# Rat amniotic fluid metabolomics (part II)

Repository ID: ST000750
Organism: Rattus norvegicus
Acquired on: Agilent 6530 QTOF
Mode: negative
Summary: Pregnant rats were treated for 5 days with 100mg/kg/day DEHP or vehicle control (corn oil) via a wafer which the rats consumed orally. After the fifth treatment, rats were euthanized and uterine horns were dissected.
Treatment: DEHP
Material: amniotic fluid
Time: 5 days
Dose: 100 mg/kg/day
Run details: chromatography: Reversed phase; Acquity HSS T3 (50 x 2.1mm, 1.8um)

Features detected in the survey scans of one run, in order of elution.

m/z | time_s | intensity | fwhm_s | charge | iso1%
451.104 | 78 | 1.5e3 | 7 | - | -
99.009 | 78 | 1.5e3 | 5 | - | -
303.050 | 78 | 1.5e3 | 6 | - | -
441.948 | 78 | 1.2e3 | 15 | - | -
499.043 | 78 | 1.1e3 | 7 | - | -
145.013 | 78 | 1.1e3 | 9 | - | -
378.031 | 78 | 9.9e2 | 2 | - | -
174.975 | 78 | 4.3e3 | 3 | - | -
236.968 | 78 | 4.3e3 | 5 | - | -
342.057 | 78 | 3.7e3 | 4 | - | -
379.098 | 78 | 3.0e3 | 8 | - | -
185.007 | 78 | 3.0e3 | 4 | - | -
448.155 | 78 | 2.1e3 | 5 | - | -
267.073 | 78 | 2.1e3 | 7 | - | -
379.958 | 78 | 1.9e3 | 18 | - | -
236.057 | 78 | 1.5e3 | 6 | - | -
408.138 | 78 | 1.5e3 | 4 | - | -
176.975 | 78 | 1.3e3 | 4 | - | -
306.091 | 79 | 1.9e3 | 3 | 1 | 23
258.951 | 79 | 1.4e3 | 5 | - | -
283.041 | 80 | 1.5e3 | 7 | - | -
286.104 | 80 | 9.4e2 | 5 | - | -
216.908 | 80 | 4.1e3 | 30 | - | -
111.017 | 80 | 1.9e3 | 11 | - | -
357.056 | 81 | 2.0e3 | 5 | - | -
311.048 | 81 | 1.9e3 | 4 | - | -
347.108 | 81 | 1.7e3 | 5 | - | -
222.991 | 81 | 1.5e3 | 6 | - | -
391.135 | 81 | 3.7e3 | 3 | - | -
405.115 | 82 | 2.2e3 | 3 | - | -
335.098 | 82 | 9.8e2 | 4 | - | -
266.058 | 82 | 3.0e3 | 3 | - | -
194.927 | 82 | 2.7e3 | 20 | - | -
302.048 | 82 | 2.0e3 | 5 | - | -
199.075 | 82 | 1.7e3 | 4 | - | -
148.063 | 82 | 1.5e3 | 4 | - | -
242.098 | 83 | 2.6e3 | 5 | - | -
92.928 | 83 | 1.2e3 | 21 | - | -
238.893 | 83 | 1.1e3 | 12 | - | -
328.033 | 83 | 9.9e2 | 3 | - | -
165.035 | 83 | 9.7e2 | 4 | - | -
147.027 | 83 | 3.2e3 | 5 | - | -
269.085 | 83 | 1.8e3 | 11 | - | -
404.117 | 83 | 1.2e3 | 6 | - | -
403.102 | 83 | 1.1e3 | 5 | - | -
238.047 | 84 | 2.2e3 | 4 | - | -
131.040 | 84 | 1.1e3 | 5 | - | -
172.059 | 84 | 1.1e3 | 7 | - | -
144.030 | 84 | 2.5e3 | 5 | - | -
319.030 | 84 | 1.4e3 | 7 | - | -
298.071 | 84 | 1.1e3 | 8 | - | -
386.071 | 84 | 9.5e2 | 5 | - | -
154.918 | 85 | 5.2e3 | 27 | - | -
222.988 | 85 | 5.0e3 | 3 | 1 | 7
229.069 | 85 | 3.8e3 | 3 | - | -
156.915 | 85 | 2.3e3 | 16 | - | -
331.116 | 85 | 2.0e3 | 2 | - | -
205.088 | 85 | 1.5e3 | 8 | - | -
239.017 | 85 | 1.2e3 | 3 | - | -
238.889 | 85 | 1.2e3 | 9 | - | -
283.102 | 85 | 1.2e3 | 3 | - | -
176.900 | 85 | 1.2e3 | 24 | - | -
324.102 | 85 | 1.8e3 | 3 | - | -
418.138 | 85 | 1.6e3 | 6 | - | -
142.050 | 85 | 1.3e3 | 7 | - | -
390.188 | 85 | 1.1e3 | 13 | - | -
201.057 | 86 | 3.2e3 | 13 | - | -
164.836 | 86 | 2.2e3 | 15 | - | -
318.088 | 86 | 2.2e3 | 5 | - | -
207.052 | 86 | 1.3e3 | 24 | - | -
400.111 | 86 | 4.5e3 | 7 | 1 | 32
304.087 | 86 | 2.6e3 | 5 | - | -
295.051 | 86 | 1.4e3 | 5 | - | -
257.078 | 87 | 4.3e3 | 7 | - | -
293.055 | 87 | 3.1e3 | 4 | - | -
242.100 | 87 | 3.0e3 | 12 | - | -
202.070 | 87 | 1.5e3 | 7 | - | -
214.074 | 87 | 1.4e3 | 8 | - | -
118.050 | 87 | 1.3e3 | 16 | - | -
148.048 | 87 | 1.2e3 | 5 | - | -
295.056 | 87 | 9.6e2 | 6 | - | -
173.009 | 87 | 4.7e3 | 5 | - | -
290.929 | 87 | 2.5e3 | 4 | - | -
245.065 | 87 | 1.8e3 | 10 | - | -
498.211 | 87 | 1.5e3 | 10 | - | -
324.018 | 87 | 1.0e3 | 8 | - | -
167.033 | 87 | 9.9e2 | 3 | - | -
85.030 | 87 | 9.4e2 | 6 | - | -
254.951 | 88 | 2.5e3 | 11 | - | -
383.110 | 88 | 2.4e3 | 8 | - | -
292.927 | 88 | 2.1e3 | 9 | - | -
270.076 | 88 | 2.0e3 | 5 | - | -
176.092 | 88 | 1.9e3 | 10 | - | -
268.076 | 88 | 1.2e3 | 4 | - | -
333.987 | 88 | 1.2e3 | 17 | - | -
154.061 | 88 | 1.2e3 | 7 | - | -
412.061 | 88 | 1.1e3 | 10 | - | -
200.066 | 88 | 9.3e2 | 6 | - | -
350.071 | 88 | 4.1e3 | 11 | - | -
549.335 | 88 | 3.0e3 | 9 | - | -
413.120 | 88 | 3.0e3 | 11 | - | -
377.151 | 88 | 3.0e3 | 12 | - | -
360.098 | 88 | 2.6e3 | 10 | - | -
352.074 | 88 | 2.3e3 | 11 | - | -
261.181 | 88 | 1.9e3 | 9 | - | -
482.166 | 88 | 1.9e3 | 10 | - | -
284.164 | 88 | 1.8e3 | 4 | - | -
192.057 | 88 | 1.2e3 | 6 | - | -
352.150 | 88 | 1.2e3 | 12 | - | -
512.219 | 88 | 9.6e2 | 9 | - | -
347.999 | 88 | 9.5e2 | 8 | - | -
361.107 | 89 | 4.9e3 | 11 | - | -
225.061 | 89 | 4.2e3 | 12 | - | -
436.240 | 89 | 3.0e3 | 10 | - | -
360.103 | 89 | 2.2e3 | 11 | - | -
88.041 | 89 | 2.2e3 | 4 | - | -
311.148 | 89 | 1.1e3 | 5 | - | -
245.062 | 89 | 2.1e3 | 7 | - | -
312.008 | 89 | 2.1e3 | 18 | - | -
73.030 | 89 | 1.9e3 | 3 | - | -
133.012 | 89 | 1.0e3 | 14 | - | -
483.162 | 90 | 2.4e3 | 10 | 1 | 32
338.181 | 90 | 2.4e3 | 6 | - | -
256.032 | 90 | 2.1e3 | 9 | - | -
403.108 | 90 | 2.1e3 | 11 | - | -
375.168 | 90 | 2.0e3 | 8 | - | -
404.112 | 90 | 1.7e3 | 4 | - | -
286.101 | 90 | 1.2e3 | 6 | - | -
294.066 | 90 | 9.9e2 | 6 | - | -
259.956 | 90 | 9.5e2 | 11 | - | -
492.195 | 90 | 2.1e3 | 7 | - | -
292.072 | 90 | 1.8e3 | 5 | - | -
305.055 | 90 | 1.6e3 | 10 | - | -
170.872 | 90 | 9.7e2 | 13 | - | -
244.066 | 91 | 1.4e3 | 6 | - | -
162.042 | 91 | 1.3e3 | 10 | - | -
351.148 | 91 | 5.1e3 | 10 | - | -
303.051 | 91 | 4.4e3 | 7 | - | -
190.045 | 91 | 3.0e3 | 5 | - | -
318.019 | 91 | 2.1e3 | 16 | - | -
174.077 | 91 | 1.9e3 | 7 | - | -
220.992 | 91 | 1.5e3 | 7 | - | -
317.022 | 91 | 1.2e3 | 11 | - | -
362.111 | 91 | 1.2e3 | 9 | - | -
143.035 | 91 | 1.2e3 | 13 | - | -
319.027 | 91 | 1.1e3 | 9 | - | -
261.050 | 91 | 1.1e3 | 4 | - | -
226.918 | 91 | 1.0e3 | 11 | - | -
132.092 | 92 | 2.4e3 | 9 | - | -
328.033 | 92 | 1.9e3 | 14 | - | -
256.955 | 92 | 1.7e3 | 8 | - | -
452.211 | 92 | 1.7e3 | 10 | - | -
165.032 | 92 | 1.6e3 | 8 | - | -
306.081 | 92 | 1.6e3 | 9 | - | -
246.059 | 92 | 1.5e3 | 5 | - | -
252.025 | 92 | 1.1e3 | 10 | - | -
199.076 | 92 | 3.2e3 | 11 | - | -
353.076 | 92 | 2.6e3 | 11 | 1 | 30
304.089 | 92 | 2.5e3 | 5 | - | -
290.932 | 92 | 1.7e3 | 4 | - | -
267.987 | 92 | 1.6e3 | 12 | - | -
214.070 | 92 | 1.4e3 | 6 | - | -
419.135 | 92 | 1.4e3 | 3 | - | -
401.134 | 92 | 1.1e3 | 5 | - | -
265.989 | 93 | 4.7e3 | 11 | - | -
445.188 | 93 | 4.7e3 | 11 | - | -
402.111 | 93 | 2.7e3 | 10 | - | -
446.193 | 93 | 2.7e3 | 9 | - | -
574.286 | 93 | 2.0e3 | 9 | - | -
305.049 | 93 | 1.5e3 | 5 | - | -
419.075 | 93 | 1.1e3 | 6 | - | -
412.058 | 93 | 9.6e2 | 6 | - | -
240.064 | 93 | 4.2e3 | 6 | - | -
276.016 | 93 | 2.0e3 | 12 | - | -
430.224 | 93 | 2.0e3 | 10 | 1 | 27
487.197 | 93 | 1.8e3 | 8 | - | -
120.017 | 93 | 1.3e3 | 6 | - | -
238.056 | 93 | 1.1e3 | 3 | - | -
489.196 | 93 | 1.0e3 | 8 | - | -
205.086 | 94 | 2.2e3 | 6 | 1 | 23
159.029 | 94 | 1.7e3 | 5 | - | -
335.102 | 94 | 1.2e3 | 6 | - | -
406.106 | 94 | 1.3e3 | 11 | 1 | 31
59.015 | 94 | 1.0e3 | 6 | - | -
120.012 | 94 | 1.0e3 | 10 | - | -
149.043 | 95 | 3.2e3 | 9 | - | -
111.019 | 95 | 1.5e3 | 8 | - | -
148.057 | 95 | 1.5e3 | 3 | - | -
258.089 | 95 | 1.0e3 | 4 | - | -
209.065 | 95 | 1.0e3 | 27 | - | -
256.115 | 95 | 4.7e3 | 14 | - | -
229.069 | 95 | 3.6e3 | 4 | - | -
318.090 | 95 | 2.4e3 | 4 | - | -
324.100 | 95 | 1.7e3 | 10 | - | -
333.055 | 95 | 1.2e3 | 5 | - | -
331.115 | 96 | 4.6e3 | 9 | - | -
247.040 | 96 | 2.5e3 | 13 | - | -
313.098 | 96 | 2.5e3 | 5 | 1 | 23
418.141 | 96 | 1.5e3 | 6 | - | -
232.998 | 96 | 1.5e3 | 17 | - | -
332.114 | 96 | 9.5e2 | 6 | - | -
222.988 | 96 | 4.1e3 | 6 | - | -
199.029 | 96 | 1.1e3 | 5 | - | -
207.050 | 97 | 1.1e3 | 21 | - | -
180.056 | 97 | 1.2e3 | 3 | - | -
318.100 | 98 | 1.7e3 | 5 | - | -
325.032 | 98 | 1.2e3 | 4 | - | -
263.188 | 99 | 1.6e3 | 3 | - | -
190.070 | 99 | 1.6e3 | 4 | - | -
128.053 | 100 | 2.2e3 | 10 | - | -
197.045 | 100 | 2.1e3 | 5 | - | -
187.027 | 100 | 1.1e3 | 2 | - | -
341.060 | 100 | 1.0e3 | 7 | - | -
208.973 | 100 | 4.2e3 | 13 | - | -
325.037 | 100 | 1.7e3 | 4 | - | -
242.943 | 101 | 2.0e3 | 5 | - | -
142.051 | 101 | 2.3e3 | 4 | - | -
218.986 | 101 | 1.9e3 | 9 | - | -
232.926 | 101 | 1.1e3 | 13 | - | -
125.035 | 101 | 1.0e3 | 10 | - | -
203.056 | 101 | 9.6e2 | 4 | - | -
186.929 | 102 | 2.1e3 | 52 | - | -
248.898 | 102 | 1.4e3 | 4 | - | -
187.028 | 102 | 1.1e3 | 11 | - | -
180.972 | 103 | 1.5e3 | 15 | - | -
145.061 | 104 | 1.6e3 | 7 | - | -
238.887 | 104 | 1.1e3 | 6 | - | -
201.043 | 105 | 1.2e3 | 5 | - | -
356.121 | 105 | 4.4e3 | 6 | 1 | 19
370.137 | 105 | 4.3e3 | 4 | 1 | 26
305.063 | 105 | 1.4e3 | 3 | - | -
229.067 | 105 | 1.3e3 | 4 | - | -
162.998 | 105 | 1.2e3 | 5 | - | -
219.076 | 105 | 9.9e2 | 8 | - | -
312.095 | 106 | 3.6e3 | 7 | - | -
303.063 | 106 | 3.5e3 | 5 | - | -
412.146 | 106 | 1.3e3 | 3 | - | -
427.140 | 107 | 4.0e3 | 3 | - | -
286.071 | 107 | 1.4e3 | 4 | - | -
292.139 | 108 | 1.4e3 | 11 | - | -
87.009 | 108 | 1.4e3 | 6 | - | -
144.066 | 108 | 5.0e3 | 6 | - | -
268.075 | 108 | 1.5e3 | 5 | - | -
203.005 | 108 | 1.4e3 | 6 | - | -
335.061 | 108 | 1.2e3 | 10 | - | -
365.042 | 108 | 1.0e3 | 5 | - | -
387.024 | 108 | 9.4e2 | 5 | - | -
303.051 | 109 | 3.3e3 | 3 | - | -
428.127 | 109 | 1.4e3 | 3 | - | -
199.023 | 109 | 1.3e3 | 11 | - | -
218.990 | 109 | 1.4e3 | 7 | - | -
196.020 | 110 | 4.2e3 | 7 | - | -
198.017 | 110 | 1.5e3 | 8 | - | -
343.076 | 110 | 4.3e3 | 5 | - | -
219.999 | 110 | 2.6e3 | 8 | 1 | 23
347.977 | 110 | 1.1e3 | 8 | - | -
357.988 | 110 | 1.0e3 | 8 | - | -
285.916 | 111 | 4.9e3 | 7 | - | -
287.913 | 111 | 3.4e3 | 6 | - | -
272.057 | 111 | 3.1e3 | 7 | - | -
410.991 | 111 | 2.9e3 | 5 | 1 | 28
296.019 | 111 | 2.2e3 | 8 | - | -
321.093 | 111 | 1.9e3 | 5 | - | -
411.055 | 111 | 1.3e3 | 4 | - | -
347.971 | 111 | 1.1e3 | 5 | - | -
281.987 | 111 | 9.6e2 | 3 | - | -
182.044 | 111 | 9.5e2 | 7 | - | -
290.000 | 111 | 2.3e3 | 5 | - | -
296.016 | 111 | 2.1e3 | 4 | - | -
340.105 | 111 | 2.0e3 | 8 | - | -
256.033 | 111 | 1.7e3 | 7 | - | -
285.983 | 111 | 1.5e3 | 6 | - | -
463.020 | 111 | 9.5e2 | 4 | - | -
249.940 | 112 | 1.1e3 | 5 | - | -
205.033 | 113 | 1.1e3 | 3 | - | -
226.918 | 114 | 2.2e3 | 47 | - | -
195.048 | 114 | 9.9e2 | 8 | - | -
147.065 | 114 | 1.7e3 | 9 | - | -
237.091 | 114 | 1.5e3 | 11 | - | -
180.972 | 115 | 2.1e3 | 29 | - | -
269.087 | 115 | 2.1e3 | 25 | - | -
247.040 | 115 | 9.7e2 | 8 | - | -
146.982 | 116 | 3.7e3 | 35 | - | -
160.046 | 116 | 2.3e3 | 3 | - | -
218.982 | 116 | 1.4e3 | 23 | - | -
373.100 | 116 | 1.2e3 | 4 | - | -
180.910 | 116 | 9.9e2 | 38 | - | -
132.867 | 117 | 1.9e3 | 55 | - | -
201.037 | 117 | 2.4e3 | 30 | - | -
207.050 | 117 | 1.1e3 | 6 | - | -
136.863 | 117 | 1.0e3 | 15 | - | -
310.931 | 117 | 9.7e2 | 8 | - | -
248.899 | 118 | 1.1e3 | 16 | - | -
148.979 | 119 | 1.3e3 | 17 | - | -
130.962 | 119 | 9.9e2 | 33 | - | -
248.963 | 119 | 1.4e3 | 9 | - | -
166.929 | 119 | 1.2e3 | 10 | - | -
232.924 | 121 | 1.2e3 | 6 | - | -
197.022 | 122 | 1.5e3 | 21 | - | -
299.068 | 122 | 1.5e3 | 6 | - | -
190.925 | 122 | 1.3e3 | 4 | - | -
375.052 | 123 | 1.0e3 | 5 | - | -
203.007 | 124 | 1.5e3 | 16 | - | -
265.033 | 124 | 1.4e3 | 3 | - | -
127.040 | 124 | 1.2e3 | 3 | - | -
207.931 | 124 | 1.2e3 | 26 | - | -
209.069 | 125 | 1.2e3 | 4 | - | -
177.022 | 126 | 4.4e3 | 4 | - | -
305.054 | 126 | 2.4e3 | 6 | - | -
385.124 | 126 | 1.8e3 | 3 | - | -
315.073 | 126 | 1.2e3 | 3 | - | -
359.109 | 126 | 1.1e3 | 4 | - | -
307.050 | 127 | 1.0e3 | 4 | - | -
145.055 | 128 | 1.3e3 | 6 | - | -
248.964 | 129 | 1.2e3 | 9 | - | -
253.069 | 129 | 3.1e3 | 12 | - | -
141.016 | 129 | 2.5e3 | 5 | - | -
267.095 | 129 | 1.8e3 | 7 | - | -
343.069 | 129 | 1.6e3 | 3 | - | -
133.050 | 129 | 1.2e3 | 8 | - | -
275.064 | 130 | 5.1e3 | 9 | - | -
265.036 | 130 | 1.8e3 | 7 | - | -
327.024 | 130 | 1.6e3 | 10 | - | -
345.105 | 130 | 1.4e3 | 7 | - | -
319.089 | 130 | 1.0e3 | 7 | - | -
347.109 | 130 | 4.0e3 | 5 | - | -
164.836 | 130 | 1.1e3 | 9 | - | -
216.087 | 131 | 2.8e3 | 6 | - | -
199.023 | 131 | 9.9e2 | 8 | - | -
303.081 | 131 | 2.1e3 | 8 | - | -
208.968 | 131 | 1.4e3 | 10 | - | -
188.092 | 131 | 1.3e3 | 7 | - | -
234.986 | 132 | 2.2e3 | 14 | - | -
257.075 | 132 | 1.7e3 | 15 | - | -
348.113 | 132 | 1.0e3 | 5 | - | -
251.013 | 132 | 1.6e3 | 11 | - | -
172.998 | 133 | 3.8e3 | 15 | - | -
243.136 | 133 | 1.1e3 | 5 | - | -
312.986 | 133 | 9.6e2 | 14 | - | -
337.068 | 133 | 2.8e3 | 4 | - | -
244.998 | 133 | 2.1e3 | 16 | - | -
204.087 | 133 | 1.7e3 | 18 | - | -
401.111 | 133 | 1.5e3 | 8 | 1 | 29
71.051 | 133 | 1.2e3 | 12 | - | -
417.139 | 133 | 1.0e3 | 3 | - | -
227.053 | 134 | 3.7e3 | 15 | - | -
463.102 | 135 | 1.2e3 | 12 | 1 | 35
310.932 | 135 | 1.1e3 | 13 | - | -
433.121 | 135 | 1.6e3 | 5 | 1 | 30
423.095 | 136 | 1.0e3 | 5 | - | -
178.976 | 136 | 1.2e3 | 15 | - | -
283.072 | 137 | 9.6e2 | 9 | - | -
116.069 | 138 | 2.0e3 | 10 | - | -
166.929 | 138 | 1.0e3 | 7 | - | -
242.943 | 139 | 2.8e3 | 32 | - | -
218.986 | 139 | 1.4e3 | 7 | - | -
102.956 | 140 | 1.6e3 | 37 | - | -
299.070 | 140 | 1.3e3 | 8 | - | -
248.962 | 140 | 1.3e3 | 5 | - | -
190.928 | 141 | 1.3e3 | 38 | - | -
166.925 | 141 | 1.1e3 | 8 | - | -
232.921 | 141 | 1.1e3 | 6 | - | -
248.898 | 141 | 1.0e3 | 13 | - | -
207.050 | 141 | 1.0e3 | 3 | - | -
275.055 | 142 | 3.9e3 | 10 | - | -
185.041 | 142 | 1.2e3 | 13 | - | -
276.083 | 143 | 3.0e3 | 5 | - | -
291.941 | 143 | 1.8e3 | 11 | - | -
338.051 | 143 | 1.2e3 | 4 | - | -
290.015 | 144 | 2.6e3 | 4 | 1 | 17
421.045 | 144 | 2.2e3 | 10 | - | -
299.973 | 144 | 1.4e3 | 11 | - | -
144.066 | 144 | 1.4e3 | 12 | - | -
310.001 | 144 | 1.3e3 | 3 | - | -
68.996 | 144 | 1.1e3 | 11 | - | -
239.078 | 144 | 2.3e3 | 5 | - | -
99.009 | 144 | 2.0e3 | 9 | - | -
147.010 | 145 | 3.4e3 | 10 | - | -
404.158 | 145 | 3.3e3 | 4 | 1 | 25
289.944 | 145 | 3.0e3 | 11 | - | -
566.199 | 145 | 2.3e3 | 8 | - | -
403.074 | 145 | 2.3e3 | 10 | 1 | 25
218.101 | 145 | 1.8e3 | 3 | - | -
135.029 | 145 | 2.8e3 | 9 | - | -
409.094 | 145 | 1.9e3 | 10 | - | -
243.134 | 145 | 1.6e3 | 22 | - | -
195.050 | 145 | 1.5e3 | 11 | - | -
248.112 | 145 | 1.1e3 | 8 | - | -
418.039 | 146 | 2.8e3 | 9 | - | -
590.145 | 146 | 1.8e3 | 8 | - | -
262.060 | 146 | 1.2e3 | 10 | - | -
399.118 | 146 | 9.7e2 | 9 | - | -
518.189 | 146 | 9.5e2 | 8 | - | -
87.046 | 146 | 5.1e3 | 6 | 1 | 6
585.116 | 146 | 3.1e3 | 8 | 1 | 33
186.041 | 146 | 2.5e3 | 8 | - | -
301.054 | 146 | 2.2e3 | 7 | - | -
345.995 | 146 | 1.5e3 | 4 | - | -
345.138 | 146 | 1.2e3 | 5 | - | -
564.400 | 146 | 1.1e3 | 6 | - | -
